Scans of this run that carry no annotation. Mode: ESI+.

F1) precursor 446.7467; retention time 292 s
  (110.0704 100)
  (150.0640 41)
  (172.0975 60)
  (179.0930 27)
  (185.0549 23)
  (186.1098 33)
  (197.1029 33)
  (207.0882 56)
  (225.0985 33)
  (254.0999 78)
  (255.1017 22)
  (257.1231 35)
  (266.1227 24)
  (266.2173 27)
  (281.1176 22)
  (335.1443 25)
  (353.1602 29)
  (359.1456 25)

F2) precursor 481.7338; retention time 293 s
  (110.0708 76)
  (144.0633 29)
  (224.0704 43)
  (261.0876 34)
  (271.1405 28)
  (278.1458 49)
  (279.2060 33)
  (287.1493 34)
  (310.0703 30)
  (435.7077 58)
  (444.7133 32)
  (450.7192 92)
  (459.7219 77)
  (460.2157 39)
  (464.2338 40)
  (472.7260 39)
  (473.2243 31)
  (481.7323 100)

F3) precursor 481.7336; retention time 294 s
  (110.0700 94)
  (159.0874 41)
  (178.0576 44)
  (188.0706 51)
  (287.1479 37)
  (300.1554 36)
  (336.1178 43)
  (423.2270 41)
  (435.7057 51)
  (444.7115 81)
  (450.7125 61)
  (451.2126 61)
  (451.7213 43)
  (459.7185 52)
  (460.2191 59)
  (472.7271 53)
  (473.2281 55)
  (481.7317 100)

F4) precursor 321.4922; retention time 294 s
  (110.0689 62)
  (120.0563 24)
  (122.0720 25)
  (130.0847 41)
  (138.0661 41)
  (144.0675 28)
  (176.0556 32)
  (181.0528 25)
  (185.0655 26)
  (230.0010 33)
  (260.0103 50)
  (278.0201 39)
  (281.1148 26)
  (290.0204 58)
  (291.0240 25)
  (298.0800 25)
  (308.0336 100)
  (311.1200 30)

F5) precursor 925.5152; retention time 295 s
  (110.0710 36)
  (225.0994 9)
  (266.1274 7)
  (271.1379 11)
  (272.1266 8)
  (323.2285 12)
  (353.1544 11)
  (426.2084 29)
  (427.2131 10)
  (481.2155 10)
  (513.2395 12)
  (618.3619 10)
  (636.3698 16)
  (641.2957 16)
  (764.4265 17)
  (765.4324 10)
  (922.0094 12)
  (925.5164 100)

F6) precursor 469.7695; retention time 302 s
  (110.0716 100)
  (144.0633 33)
  (150.0648 23)
  (155.0906 57)
  (172.0958 26)
  (197.1033 23)
  (207.0839 23)
  (225.0990 42)
  (254.1059 26)
  (270.2440 23)
  (271.1404 32)
  (280.2274 48)
  (289.1537 28)
  (309.2594 25)
  (325.1599 36)
  (337.2517 25)
  (353.1623 28)
  (370.1828 35)

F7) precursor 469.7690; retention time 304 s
  (110.0706 100)
  (144.0658 20)
  (161.0932 20)
  (179.0929 16)
  (197.1037 37)
  (208.0753 16)
  (225.0976 58)
  (255.0969 20)
  (266.1236 30)
  (271.1386 37)
  (272.1245 27)
  (280.2270 34)
  (298.2370 24)
  (325.1605 34)
  (335.1444 18)
  (353.1568 34)
  (354.1627 17)
  (370.1801 22)

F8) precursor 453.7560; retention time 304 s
  (110.0711 100)
  (122.0703 20)
  (130.0487 20)
  (159.0761 24)
  (179.0884 25)
  (180.0821 20)
  (184.0909 21)
  (207.0881 21)
  (225.0946 31)
  (240.0972 34)
  (266.1226 26)
  (270.2447 20)
  (280.2281 27)
  (307.1542 30)
  (309.2506 39)
  (335.1442 24)
  (337.2507 24)
  (451.2182 22)

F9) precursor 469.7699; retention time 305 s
  (110.0713 100)
  (144.0657 30)
  (155.0932 13)
  (179.0916 16)
  (197.1035 34)
  (225.0990 40)
  (255.0976 27)
  (266.1237 21)
  (270.2426 20)
  (271.1403 35)
  (272.1238 17)
  (280.2275 39)
  (325.1616 30)
  (335.1469 13)
  (337.2498 16)
  (353.1570 36)
  (370.1831 22)
  (426.2084 15)

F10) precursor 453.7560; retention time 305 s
  (84.0813 14)
  (110.0710 100)
  (134.0719 15)
  (150.0666 22)
  (155.0915 25)
  (179.0924 44)
  (193.1080 14)
  (197.1040 26)
  (207.0886 19)
  (221.1043 15)
  (225.0974 27)
  (257.1242 23)
  (271.2455 14)
  (280.2263 31)
  (281.2332 17)
  (307.1517 20)
  (325.1607 24)
  (337.2477 14)

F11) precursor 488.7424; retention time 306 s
  (110.0714 52)
  (205.1079 21)
  (224.0679 39)
  (267.0899 35)
  (316.1652 34)
  (366.2055 24)
  (442.7202 47)
  (449.2178 26)
  (451.7227 40)
  (455.7261 40)
  (456.2248 25)
  (457.7205 67)
  (464.7317 26)
  (466.7277 74)
  (467.2322 37)
  (470.7331 56)
  (479.7346 50)
  (488.7415 100)

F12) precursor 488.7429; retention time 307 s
  (110.0705 42)
  (271.1394 32)
  (294.1560 29)
  (442.7202 51)
  (443.2191 26)
  (448.7209 26)
  (449.2160 25)
  (451.7222 29)
  (452.2240 28)
  (457.7242 81)
  (458.2227 50)
  (464.7362 28)
  (466.7265 75)
  (467.2306 34)
  (470.7307 31)
  (479.7385 45)
  (480.2373 38)
  (488.7408 100)

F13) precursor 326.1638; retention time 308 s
  (110.0707 100)
  (121.0364 36)
  (138.0652 31)
  (167.0528 46)
  (176.0592 55)
  (178.0601 35)
  (181.0534 36)
  (182.0577 40)
  (188.0380 52)
  (196.0642 33)
  (201.0718 35)
  (224.0700 58)
  (234.0570 33)
  (241.0604 45)
  (242.0860 36)
  (260.0844 38)
  (271.1389 44)
  (296.0579 38)

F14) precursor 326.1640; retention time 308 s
  (110.0710 100)
  (134.0689 34)
  (138.0674 69)
  (144.0647 52)
  (167.0517 53)
  (176.0574 79)
  (179.0880 35)
  (185.0628 35)
  (188.0351 31)
  (190.0577 37)
  (196.0379 30)
  (196.0650 30)
  (205.0575 35)
  (224.0686 43)
  (232.0983 35)
  (256.0576 31)
  (296.0576 71)
  (310.0739 53)

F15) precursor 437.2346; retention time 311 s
  (84.0495 10)
  (110.0712 9)
  (111.0678 10)
  (150.0697 12)
  (154.1393 9)
  (154.9646 8)
  (172.0961 10)
  (179.0896 12)
  (185.0739 9)
  (194.0600 20)
  (213.1191 9)
  (225.2361 9)
  (293.6900 10)
  (303.1431 9)
  (335.9255 8)
  (381.2172 10)
  (435.1462 12)
  (437.2350 100)

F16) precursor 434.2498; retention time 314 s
  (89.0615 86)
  (97.1030 85)
  (108.0616 95)
  (116.0701 93)
  (129.1052 85)
  (141.1028 85)
  (145.0531 100)
  (157.0501 93)
  (173.1047 85)
  (175.8801 85)
  (179.0551 87)
  (187.1093 94)
  (204.0271 84)
  (211.0486 86)
  (247.0430 94)
  (255.1536 86)
  (260.0699 89)
  (338.8681 95)

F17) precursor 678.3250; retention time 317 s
  (110.0712 18)
  (116.0702 22)
  (129.1073 16)
  (159.0884 14)
  (183.1502 89)
  (184.1499 17)
  (211.1442 41)
  (229.1542 14)
  (240.0376 16)
  (258.0531 45)
  (325.1288 100)
  (326.1336 16)
  (326.2083 18)
  (327.2112 18)
  (353.1237 65)
  (354.1216 26)
  (450.1830 17)
  (451.1891 16)

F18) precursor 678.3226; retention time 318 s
  (116.0690 22)
  (183.1494 100)
  (184.1488 19)
  (211.1445 59)
  (229.1556 19)
  (240.0440 16)
  (258.0490 36)
  (269.0637 14)
  (325.1303 74)
  (326.1346 22)
  (326.2078 23)
  (327.1382 12)
  (327.2095 11)
  (353.1237 65)
  (354.1239 20)
  (450.1749 27)
  (452.1982 10)
  (563.2617 14)

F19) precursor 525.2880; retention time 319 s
  (110.0712 6)
  (116.0759 7)
  (157.1000 8)
  (170.0973 7)
  (183.1454 8)
  (186.1110 7)
  (209.0838 7)
  (224.1514 7)
  (235.8564 7)
  (263.1375 11)
  (280.0522 7)
  (294.0171 6)
  (304.1996 7)
  (320.1468 8)
  (360.2919 8)
  (379.1872 10)
  (450.7273 8)
  (525.2853 100)

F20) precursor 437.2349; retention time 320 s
  (97.0678 15)
  (110.0691 16)
  (129.0689 14)
  (131.0184 13)
  (159.0794 14)
  (167.1572 16)
  (183.0108 14)
  (183.1484 18)
  (233.1920 27)
  (278.8426 13)
  (290.8998 13)
  (291.1478 13)
  (314.0373 14)
  (326.2124 13)
  (360.6579 13)
  (364.1089 14)
  (429.0125 13)
  (437.2349 100)

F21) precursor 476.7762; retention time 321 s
  (101.0706 16)
  (110.0705 100)
  (144.0648 27)
  (150.0654 17)
  (155.0930 25)
  (179.0927 15)
  (197.1028 23)
  (225.0979 34)
  (255.0980 36)
  (266.1221 21)
  (271.1413 40)
  (272.1237 31)
  (284.2569 16)
  (294.2421 44)
  (307.1500 19)
  (325.1613 33)
  (353.1564 37)
  (370.1832 23)

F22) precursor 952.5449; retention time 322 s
  (110.0708 20)
  (155.0924 5)
  (197.1025 3)
  (225.0972 4)
  (266.1291 6)
  (271.1383 8)
  (272.1208 5)
  (351.2627 3)
  (353.1568 4)
  (426.2095 11)
  (513.2466 7)
  (641.3006 11)
  (642.2968 4)
  (664.4009 6)
  (792.4578 11)
  (793.4641 8)
  (935.5234 9)
  (952.5444 100)

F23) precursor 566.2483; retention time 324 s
  (86.0631 6)
  (120.0826 9)
  (133.0673 5)
  (155.0076 16)
  (173.0208 9)
  (177.1161 5)
  (186.1072 8)
  (234.9772 26)
  (240.2328 6)
  (271.2257 100)
  (272.2287 25)
  (291.0065 10)
  (309.0138 9)
  (309.0439 7)
  (331.2167 6)
  (351.1890 5)
  (355.1282 6)
  (412.0679 6)

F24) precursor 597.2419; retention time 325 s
  (98.9830 9)
  (124.0178 3)
  (155.0105 15)
  (173.0222 4)
  (211.0334 5)
  (216.9619 3)
  (234.9768 6)
  (271.2263 100)
  (272.2300 20)
  (273.2268 5)
  (290.9991 3)
  (360.1938 3)
  (407.2128 8)
  (460.4733 3)
  (475.1073 3)

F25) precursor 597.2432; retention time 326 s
  (98.9831 8)
  (108.9168 3)
  (109.1029 5)
  (110.0722 3)
  (120.0805 3)
  (123.1150 4)
  (155.0095 19)
  (173.0225 6)
  (179.0926 5)
  (185.0523 3)
  (229.0474 6)
  (234.9804 4)
  (271.2268 100)
  (272.2310 20)
  (291.0011 3)
  (309.0094 5)
  (444.8931 3)
  (460.5415 3)

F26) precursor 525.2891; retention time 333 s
  (97.1050 9)
  (98.9858 12)
  (155.0095 18)
  (172.0936 12)
  (215.1961 13)
  (216.9651 14)
  (229.1218 9)
  (234.9769 23)
  (240.1711 9)
  (245.0755 9)
  (271.2256 63)
  (272.2285 10)
  (291.0001 12)
  (297.1440 12)
  (299.1278 9)
  (309.0132 15)
  (466.8848 10)
  (525.2889 100)

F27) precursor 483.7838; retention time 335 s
  (110.0702 45)
  (144.0656 13)
  (150.0714 18)
  (172.0980 21)
  (179.0947 15)
  (197.1033 15)
  (221.1044 15)
  (225.1019 19)
  (255.0938 15)
  (272.1248 18)
  (308.2572 26)
  (325.1560 16)
  (370.1826 14)
  (409.1918 18)
  (426.2060 22)
  (481.2127 26)
  (481.2612 100)
  (482.2655 21)

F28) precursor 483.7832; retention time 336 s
  (110.0704 53)
  (150.0642 12)
  (155.0933 20)
  (159.0825 12)
  (197.1034 15)
  (207.0873 14)
  (225.0971 23)
  (254.1037 17)
  (255.0988 17)
  (271.1374 36)
  (272.1252 14)
  (308.2614 29)
  (325.1651 18)
  (326.1450 13)
  (337.2900 12)
  (370.1819 12)
  (481.2612 100)
  (482.2662 32)

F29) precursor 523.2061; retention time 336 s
  (95.0850 7)
  (98.9834 6)
  (123.1164 7)
  (129.1042 6)
  (136.9977 9)
  (155.0101 29)
  (172.0970 7)
  (172.1331 6)
  (173.0169 6)
  (216.9667 7)
  (217.1177 6)
  (234.9748 18)
  (271.2267 100)
  (272.2295 23)
  (272.2686 7)
  (291.0010 11)
  (291.1336 6)
  (309.0163 8)

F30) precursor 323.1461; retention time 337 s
  (96.9385 9)
  (116.9662 9)
  (129.0982 11)
  (170.0245 8)
  (227.1009 9)
  (228.9988 8)
  (229.9999 11)
  (245.9944 15)
  (251.1229 23)
  (255.1536 9)
  (271.1053 12)
  (278.0219 31)
  (283.1227 8)
  (290.0233 18)
  (291.0182 12)
  (308.0298 30)
  (317.0950 8)
  (323.1446 100)

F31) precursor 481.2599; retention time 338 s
  (84.0429 10)
  (84.9620 9)
  (105.0657 10)
  (110.0706 21)
  (120.0585 10)
  (130.0825 9)
  (143.0837 9)
  (144.0667 14)
  (148.0093 9)
  (155.0942 15)
  (271.1418 9)
  (298.2701 10)
  (308.2601 12)
  (362.1276 9)
  (365.0689 9)
  (389.8123 10)
  (417.8580 10)
  (481.2612 100)

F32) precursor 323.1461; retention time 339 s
  (84.9625 16)
  (95.0746 15)
  (140.0032 13)
  (151.0111 14)
  (174.0790 13)
  (207.0528 18)
  (210.0304 13)
  (215.0335 17)
  (215.9850 14)
  (217.0217 14)
  (251.1261 44)
  (260.0088 32)
  (260.0402 17)
  (278.0172 39)
  (290.0209 19)
  (291.1947 14)
  (308.0341 26)
  (323.1443 100)

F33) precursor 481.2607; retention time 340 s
  (49.0354 7)
  (129.1019 13)
  (140.0705 10)
  (210.0708 6)
  (213.1561 7)
  (241.1301 6)
  (291.0896 6)
  (292.9034 7)
  (309.1949 6)
  (313.1150 7)
  (327.1772 6)
  (353.1996 7)
  (374.8336 8)
  (378.6765 6)
  (379.7062 7)
  (381.6725 7)
  (433.2140 6)
  (481.2610 100)

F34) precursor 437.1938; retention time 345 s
  (84.0465 30)
  (95.0842 34)
  (98.0632 32)
  (109.1014 36)
  (137.0473 33)
  (150.0804 33)
  (168.8394 28)
  (179.0790 29)
  (182.0331 28)
  (186.1153 36)
  (217.1007 30)
  (239.9615 28)
  (248.9994 33)
  (307.0766 29)
  (313.1984 31)
  (316.1223 30)
  (334.1531 31)
  (437.1946 100)

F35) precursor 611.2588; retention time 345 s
  (98.9821 6)
  (100.0774 4)
  (145.0456 6)
  (153.1290 4)
  (155.0100 19)
  (211.0337 6)
  (229.0430 4)
  (229.2165 5)
  (234.9776 6)
  (247.0552 5)
  (285.2423 100)
  (285.2776 5)
  (286.2466 31)
  (287.2458 6)
  (309.0152 6)
  (409.1733 4)
  (421.2325 10)
  (437.1411 4)

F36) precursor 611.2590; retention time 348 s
  (85.1014 6)
  (98.9867 7)
  (101.0682 7)
  (155.0116 22)
  (173.0300 7)
  (183.1185 10)
  (234.9781 7)
  (236.0030 7)
  (276.9903 7)
  (283.0675 7)
  (285.2412 100)
  (286.2495 16)
  (349.1656 7)
  (397.1942 6)
  (409.1616 8)
  (421.2507 6)
  (461.2968 6)
  (465.0486 7)

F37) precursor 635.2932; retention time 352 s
  (123.1206 4)
  (249.1105 10)
  (250.1137 5)
  (269.0354 4)
  (299.2544 4)
  (311.0751 5)
  (313.9774 4)
  (351.0093 4)
  (399.1614 4)
  (409.1748 100)
  (409.2353 11)
  (410.1757 18)
  (411.1825 6)
  (411.4145 4)
  (421.1928 4)
  (437.2190 7)
  (499.6627 4)
  (622.0225 4)

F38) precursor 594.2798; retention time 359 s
  (95.0805 3)
  (109.0984 4)
  (155.0106 9)
  (173.0201 13)
  (216.9585 4)
  (234.9753 9)
  (291.0041 9)
  (299.2581 100)
  (300.2598 20)
  (301.2664 5)
  (309.0139 7)
  (327.0281 5)
  (386.6716 3)
  (437.1977 8)
  (477.4198 3)
  (515.2183 4)

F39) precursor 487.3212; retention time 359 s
  (110.0707 20)
  (116.0726 19)
  (129.9875 10)
  (136.0789 12)
  (156.1075 9)
  (172.0960 14)
  (186.1111 14)
  (191.1288 15)
  (232.9684 9)
  (250.8980 10)
  (253.1164 11)
  (285.2321 14)
  (295.9906 10)
  (329.0869 12)
  (377.2162 11)
  (427.0717 10)
  (445.2685 12)
  (487.3218 100)

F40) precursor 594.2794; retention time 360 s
  (84.0776 6)
  (85.9839 6)
  (99.0639 7)
  (155.0113 12)
  (211.0343 10)
  (234.9752 8)
  (268.2630 7)
  (291.0054 12)
  (299.2071 8)
  (299.2569 100)
  (300.2653 14)
  (301.3082 6)
  (314.2066 7)
  (327.0306 8)
  (364.1964 6)
  (365.1305 8)
  (437.1932 8)
  (493.5500 6)

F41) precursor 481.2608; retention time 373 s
  (58.8923 9)
  (87.0397 10)
  (100.0318 10)
  (109.0663 10)
  (129.1029 18)
  (165.1255 9)
  (169.1318 9)
  (172.0974 15)
  (194.9983 11)
  (197.0662 9)
  (245.0883 10)
  (254.0984 28)
  (269.0487 9)
  (285.2441 17)
  (339.0589 10)
  (455.7848 10)
  (479.2258 12)
  (481.2639 100)

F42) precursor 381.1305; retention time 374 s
  (84.0467 16)
  (110.0691 16)
  (140.0698 17)
  (142.0160 15)
  (158.0859 16)
  (163.1139 14)
  (171.0685 16)
  (172.0778 31)
  (184.9714 15)
  (187.0643 14)
  (190.0422 14)
  (241.1121 14)
  (276.0849 14)
  (292.0609 14)
  (313.1684 17)
  (323.2097 14)
  (364.2563 24)
  (381.1318 100)

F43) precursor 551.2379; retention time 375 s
  (81.0695 4)
  (95.0690 3)
  (97.1012 4)
  (98.9836 6)
  (109.0992 4)
  (155.0109 22)
  (163.8840 4)
  (173.0198 6)
  (205.2019 3)
  (216.9692 5)
  (234.9759 14)
  (235.9804 3)
  (291.0023 17)
  (299.2583 100)
  (300.2604 25)
  (301.2629 5)
  (309.0111 4)
  (337.1147 4)

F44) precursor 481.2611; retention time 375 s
  (87.1009 9)
  (172.0967 24)
  (174.1015 8)
  (186.1113 7)
  (195.0651 9)
  (196.0101 7)
  (213.0550 8)
  (218.9974 8)
  (222.9421 8)
  (240.9578 7)
  (254.1022 8)
  (255.0961 10)
  (265.0405 8)
  (302.8459 7)
  (319.0634 7)
  (364.0602 8)
  (423.1458 7)
  (481.2631 100)

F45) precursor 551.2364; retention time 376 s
  (95.0872 4)
  (98.9859 8)
  (123.1165 3)
  (155.0115 15)
  (173.0230 5)
  (216.9677 5)
  (234.9776 19)
  (236.9780 3)
  (244.2361 3)
  (291.0014 10)
  (299.2578 100)
  (300.2607 26)
  (301.2647 4)
  (327.0227 5)

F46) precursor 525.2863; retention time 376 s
  (86.0631 7)
  (129.1050 7)
  (131.0821 7)
  (136.0742 7)
  (172.0952 13)
  (186.1055 7)
  (195.0036 7)
  (206.7678 8)
  (230.1430 8)
  (262.0035 7)
  (278.1360 7)
  (299.1450 7)
  (311.1273 8)
  (314.0655 7)
  (336.9243 7)
  (448.1397 7)
  (449.2597 7)
  (525.2885 100)

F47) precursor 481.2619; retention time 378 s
  (95.9449 7)
  (130.0713 7)
  (132.0716 9)
  (137.0614 7)
  (159.0844 9)
  (172.0953 15)
  (236.0689 8)
  (244.0963 7)
  (254.0972 8)
  (280.0986 7)
  (301.1751 8)
  (335.1488 15)
  (344.1704 9)
  (346.1078 7)
  (362.1429 8)
  (386.4094 7)
  (434.9203 7)
  (481.2586 100)

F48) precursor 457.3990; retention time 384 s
  (111.1248 20)
  (116.0704 32)
  (117.0760 16)
  (123.1184 22)
  (137.0694 16)
  (158.0838 48)
  (172.0953 25)
  (174.9062 16)
  (209.0953 26)
  (240.0842 19)
  (257.1358 17)
  (311.2186 17)
  (314.1325 16)
  (351.1555 16)
  (380.3148 27)
  (398.3259 49)
  (413.3158 18)
  (457.3983 100)

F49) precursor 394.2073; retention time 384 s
  (81.0683 58)
  (84.0812 53)
  (86.9895 57)
  (102.9827 54)
  (110.0754 51)
  (120.0129 85)
  (121.1042 68)
  (139.0303 66)
  (150.0575 54)
  (156.0385 95)
  (182.1031 52)
  (192.1413 75)
  (263.0762 56)
  (295.0678 53)
  (331.1714 54)
  (331.2095 59)
  (379.3149 100)
  (392.2830 55)

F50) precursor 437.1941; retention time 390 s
  (102.9778 24)
  (141.9616 27)
  (172.0959 25)
  (172.9534 22)
  (186.9855 24)
  (212.0888 24)
  (213.1043 22)
  (229.1554 24)
  (242.0699 26)
  (255.1002 27)
  (303.1781 24)
  (331.1232 25)
  (355.7377 23)
  (357.8629 25)
  (369.1527 25)
  (391.2156 23)
  (434.1545 24)
  (437.1926 100)

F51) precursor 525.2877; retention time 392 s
  (101.0621 7)
  (133.0695 7)
  (155.0882 8)
  (186.1135 7)
  (194.9425 7)
  (227.0563 6)
  (240.1063 7)
  (253.1002 7)
  (254.0979 6)
  (299.2652 8)
  (327.1651 8)
  (329.0710 7)
  (345.1910 7)
  (361.0390 8)
  (395.1641 7)
  (407.1635 7)
  (427.3916 7)
  (525.2861 100)

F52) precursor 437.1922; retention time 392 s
  (140.0656 78)
  (140.9139 86)
  (144.0421 98)
  (159.0292 87)
  (165.9974 79)
  (178.0484 78)
  (189.0948 80)
  (199.1082 80)
  (205.1302 80)
  (211.0603 74)
  (212.0836 89)
  (213.0951 89)
  (255.0869 74)
  (259.1188 77)
  (281.8477 79)
  (298.1246 100)
  (376.2472 77)
  (380.0934 85)

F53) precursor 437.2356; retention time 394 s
  (132.0464 8)
  (144.0531 8)
  (169.9597 8)
  (181.1358 8)
  (185.0872 9)
  (207.0993 10)
  (212.0894 9)
  (223.0930 9)
  (248.8991 8)
  (258.1917 9)
  (291.1200 9)
  (291.2556 8)
  (292.1791 8)
  (303.1141 9)
  (310.1910 8)
  (313.0761 10)
  (388.7063 8)
  (437.2345 100)

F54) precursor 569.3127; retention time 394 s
  (93.0694 10)
  (129.1027 13)
  (135.1227 10)
  (187.0666 11)
  (198.0801 10)
  (254.0625 13)
  (265.2591 25)
  (291.1966 19)
  (314.1568 11)
  (328.1342 10)
  (337.2310 10)
  (374.6757 11)
  (374.9182 12)
  (380.3132 33)
  (435.2807 11)
  (439.3875 13)
  (449.0951 11)
  (569.3156 100)

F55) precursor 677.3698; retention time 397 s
  (99.0439 3)
  (120.0783 3)
  (163.0551 3)
  (220.9515 3)
  (260.9362 3)
  (265.2534 3)
  (347.0956 3)
  (422.9853 3)
  (433.1351 3)
  (435.1438 3)
  (437.0699 3)
  (440.9600 3)
  (515.3167 6)
  (516.3182 4)
  (516.4094 3)
  (516.6851 3)
  (549.2588 3)
  (677.3706 100)

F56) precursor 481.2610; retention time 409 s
  (87.0452 7)
  (122.0598 6)
  (142.0656 7)
  (158.0849 6)
  (159.0544 7)
  (159.9255 6)
  (164.9852 6)
  (172.0980 14)
  (195.0481 9)
  (197.1304 9)
  (204.0983 7)
  (236.1710 7)
  (278.1559 6)
  (343.2220 6)
  (350.1543 6)
  (351.1928 7)
  (439.4424 6)
  (481.2614 100)

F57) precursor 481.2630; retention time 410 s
  (87.0434 8)
  (114.0588 8)
  (135.0767 7)
  (140.0669 8)
  (144.0652 7)
  (172.1033 7)
  (197.1248 9)
  (200.1083 7)
  (205.9770 7)
  (250.9409 7)
  (252.1275 8)
  (254.0995 16)
  (263.1924 6)
  (293.2101 9)
  (391.1681 6)
  (413.1949 7)
  (418.0782 7)
  (481.2631 100)

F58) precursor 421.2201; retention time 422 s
  (66.0782 10)
  (112.0508 9)
  (144.9684 10)
  (146.9906 11)
  (164.9245 16)
  (167.0184 9)
  (185.0657 9)
  (212.1098 8)
  (224.8573 12)
  (306.2624 9)
  (331.1516 8)
  (349.1915 9)
  (354.2166 8)
  (372.3058 11)
  (375.2134 11)
  (405.1808 10)
  (419.1830 13)
  (421.2190 100)

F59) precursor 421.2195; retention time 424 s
  (82.9604 9)
  (91.0422 10)
  (91.0555 10)
  (115.9988 8)
  (155.8791 8)
  (161.0941 8)
  (173.1308 7)
  (187.0043 12)
  (211.1412 9)
  (248.0878 8)
  (249.1096 8)
  (249.1692 10)
  (263.9507 8)
  (267.1283 8)
  (334.1863 8)
  (335.7725 9)
  (349.1952 9)
  (421.2179 100)

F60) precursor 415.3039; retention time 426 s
  (82.9803 8)
  (132.0877 8)
  (151.0991 7)
  (179.0713 8)
  (185.1090 8)
  (187.0315 7)
  (196.9684 8)
  (206.1081 9)
  (211.9623 7)
  (213.0344 7)
  (235.9175 7)
  (241.0253 9)
  (286.9636 7)
  (301.1444 10)
  (310.1819 7)
  (325.2065 8)
  (413.3254 8)
  (415.3026 100)

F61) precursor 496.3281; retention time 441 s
  (130.0883 11)
  (164.9265 11)
  (172.1205 11)
  (244.1247 10)
  (251.0179 11)
  (261.0878 11)
  (271.9553 12)
  (276.1585 9)
  (283.1313 10)
  (310.1889 9)
  (319.0634 12)
  (323.1668 11)
  (339.2239 10)
  (367.0894 10)
  (433.2810 11)
  (437.2368 13)
  (479.2549 12)
  (496.3295 100)

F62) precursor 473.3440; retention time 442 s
  (81.0685 6)
  (108.0825 4)
  (122.1611 5)
  (133.0904 5)
  (173.1367 12)
  (213.0434 5)
  (249.1129 8)
  (254.1113 7)
  (287.1930 4)
  (305.0917 5)
  (323.2884 5)
  (341.6519 4)
  (357.0437 5)
  (364.2082 5)
  (380.1719 5)
  (418.8877 4)
  (429.2892 4)
  (473.3452 100)

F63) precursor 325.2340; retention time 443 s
  (95.0857 82)
  (116.1104 85)
  (119.0851 79)
  (123.1386 88)
  (148.9544 93)
  (159.0021 100)
  (179.1062 78)
  (186.1331 96)
  (186.2215 83)
  (194.1280 86)
  (217.7844 99)
  (224.0091 75)
  (264.9986 85)
  (265.2673 78)
  (279.0591 76)
  (283.1182 85)
  (290.0197 75)
  (297.1962 88)

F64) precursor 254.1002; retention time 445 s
  (85.0283 13)
  (87.0430 47)
  (92.9797 13)
  (95.0859 15)
  (101.0669 14)
  (108.0909 13)
  (112.0743 12)
  (143.0862 13)
  (148.9982 13)
  (152.0634 18)
  (159.0949 13)
  (172.0988 15)
  (173.0969 13)
  (184.0355 19)
  (185.0481 16)
  (213.0379 100)
  (213.0714 13)
  (214.0435 21)

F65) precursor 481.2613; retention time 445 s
  (135.1186 6)
  (149.0249 5)
  (172.0949 6)
  (199.0668 6)
  (254.0996 7)
  (283.0581 6)
  (295.0823 6)
  (298.9603 6)
  (318.8366 6)
  (327.3761 6)
  (335.1888 6)
  (343.2228 7)
  (373.1051 6)
  (373.4046 7)
  (393.1607 7)
  (405.8905 7)
  (421.2593 7)
  (481.2627 100)

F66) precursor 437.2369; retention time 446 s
  (110.0819 7)
  (140.9900 7)
  (158.0802 7)
  (159.0849 7)
  (171.0557 7)
  (175.0303 7)
  (186.8852 7)
  (187.0700 9)
  (193.1351 7)
  (229.0594 7)
  (245.1105 7)
  (293.1256 8)
  (303.1855 9)
  (331.2177 7)
  (337.1865 8)
  (341.1345 8)
  (341.2073 7)
  (437.2361 100)

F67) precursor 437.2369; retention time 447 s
  (90.9760 7)
  (133.0699 7)
  (149.0126 7)
  (152.1151 7)
  (158.0985 7)
  (158.9620 8)
  (162.9871 7)
  (214.0108 8)
  (267.0766 7)
  (291.0836 7)
  (309.2061 7)
  (332.1792 9)
  (337.2042 10)
  (355.1875 11)
  (358.2392 8)
  (371.1872 8)
  (399.0630 7)
  (437.2345 100)

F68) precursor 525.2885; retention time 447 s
  (164.9189 8)
  (172.0930 13)
  (175.1275 8)
  (186.1141 9)
  (194.0753 8)
  (221.1946 8)
  (255.0876 8)
  (263.1122 7)
  (292.2446 8)
  (301.1404 8)
  (305.1057 9)
  (337.7758 8)
  (343.2080 10)
  (387.2470 11)
  (387.4778 8)
  (434.1467 9)
  (442.2271 9)
  (525.2892 100)

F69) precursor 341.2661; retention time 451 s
  (68.8984 4)
  (105.0680 5)
  (107.0846 4)
  (121.1022 5)
  (128.9901 6)
  (158.0835 4)
  (189.9327 5)
  (214.1416 4)
  (226.0128 5)
  (251.0747 4)
  (267.0833 5)
  (275.1313 5)
  (279.7101 5)
  (284.8566 4)
  (303.0329 6)
  (334.8777 4)
  (339.1981 5)
  (341.2660 100)

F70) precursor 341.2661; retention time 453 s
  (95.0826 9)
  (96.0873 8)
  (119.0981 7)
  (129.0534 8)
  (150.1041 8)
  (152.1103 7)
  (161.1297 7)
  (165.1666 8)
  (170.9828 8)
  (171.0010 9)
  (184.9931 7)
  (193.9978 8)
  (214.9977 8)
  (225.1023 7)
  (271.1497 8)
  (289.1638 7)
  (301.0500 8)
  (341.2661 100)

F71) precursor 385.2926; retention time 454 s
  (90.9779 14)
  (109.0685 12)
  (109.0976 10)
  (125.0963 11)
  (153.0641 13)
  (180.0945 13)
  (203.1825 13)
  (216.1213 11)
  (227.9595 11)
  (243.9727 10)
  (263.0638 11)
  (282.1791 10)
  (283.1684 12)
  (327.1961 10)
  (328.9279 10)
  (350.3708 11)
  (383.4437 10)
  (385.2933 100)

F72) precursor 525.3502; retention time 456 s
  (109.0685 6)
  (144.0750 8)
  (172.0963 14)
  (184.9823 8)
  (203.0238 7)
  (240.0829 6)
  (269.0784 6)
  (273.1664 8)
  (298.8776 7)
  (301.1402 8)
  (315.2297 7)
  (331.2174 6)
  (353.8283 6)
  (364.7814 7)
  (371.2104 6)
  (389.2526 9)
  (432.8469 7)
  (525.3491 100)

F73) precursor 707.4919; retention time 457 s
  (81.0721 5)
  (83.0836 4)
  (140.0708 5)
  (159.0647 4)
  (174.0007 4)
  (212.9796 4)
  (240.8746 5)
  (257.1490 4)
  (283.2586 6)
  (298.9188 5)
  (315.2031 4)
  (317.1455 4)
  (352.6926 4)
  (369.0726 4)
  (375.0732 5)
  (381.2580 4)
  (446.1441 4)
  (707.4924 100)

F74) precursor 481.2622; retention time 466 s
  (89.0599 6)
  (109.1059 5)
  (125.0007 5)
  (133.0884 9)
  (158.0886 6)
  (197.1251 8)
  (235.0030 5)
  (257.1715 5)
  (293.1323 5)
  (331.2791 5)
  (360.0061 6)
  (372.0882 6)
  (379.1653 7)
  (384.3229 6)
  (389.8018 5)
  (401.2861 5)
  (432.3097 6)
  (481.2629 100)

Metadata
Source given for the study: environmental samples
Instrument: maXis
Preparation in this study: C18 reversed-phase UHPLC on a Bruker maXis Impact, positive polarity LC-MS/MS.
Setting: cave
Material: bacterial isolate
Project: Cave Bacteria Metabolic Profiling
Tags: Cave Bacteria
MassIVE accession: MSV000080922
